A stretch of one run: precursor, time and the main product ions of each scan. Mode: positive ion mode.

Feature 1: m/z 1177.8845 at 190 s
357.2781:100 358.2812:31 375.2880:11 339.2665:5 359.2852:4

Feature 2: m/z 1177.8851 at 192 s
357.2799:100 358.2826:39 375.2895:27 785.5927:22 786.5953:11 339.2683:8 376.2924:5

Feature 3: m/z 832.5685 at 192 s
299.2576:100 440.2759:67 422.2657:22 300.2602:22 441.2797:12 379.2229:11 216.0618:7 268.2629:7 423.2678:7

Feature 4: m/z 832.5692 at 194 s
299.2571:100 440.2755:55 300.2593:18 422.2648:17 441.2784:14 379.2226:9 216.0616:8 268.2621:8 423.2685:5

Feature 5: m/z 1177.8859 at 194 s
357.2799:100 358.2826:36 375.2893:22 785.5918:17 786.5949:8 339.2680:7 376.2921:5

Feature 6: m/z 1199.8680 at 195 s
415.2815:100 416.2846:26 433.2913:24 807.5729:18 413.2646:10 808.5735:10 434.2947:6

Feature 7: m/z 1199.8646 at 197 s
415.2818:100 416.2846:27 433.2921:26 807.5723:17 413.2644:12 808.5754:10 434.2947:7 417.2877:4

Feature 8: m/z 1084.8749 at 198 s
282.2786:100 300.2889:95 302.3040:32 301.2924:20 283.2815:18 284.2895:5 303.3076:5

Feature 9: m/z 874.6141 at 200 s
482.3226:100 184.0729:48 483.3265:28 104.1063:23 464.3129:9 484.3232:6 337.2713:5 282.2788:5

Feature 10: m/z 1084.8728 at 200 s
282.2780:100 300.2882:82 302.3041:34 283.2818:15 301.2920:13 284.2909:8 303.3066:6 184.0731:5 211.2051:4

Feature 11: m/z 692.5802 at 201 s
282.2787:100 283.2826:20 302.3050:12 284.2914:9 252.2676:9 300.2883:7 357.2768:6 264.2678:4

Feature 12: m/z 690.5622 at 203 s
282.2802:100 283.2818:30 357.2719:18 284.2930:17 302.3004:12 253.1954:11 104.1093:10 184.0701:9 297.1841:9 355.2597:9

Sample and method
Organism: Mus musculus
Mass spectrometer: impact
Sample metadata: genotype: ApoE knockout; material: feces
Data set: ApoE-Knockout Mice Hypoxia Antibiotics
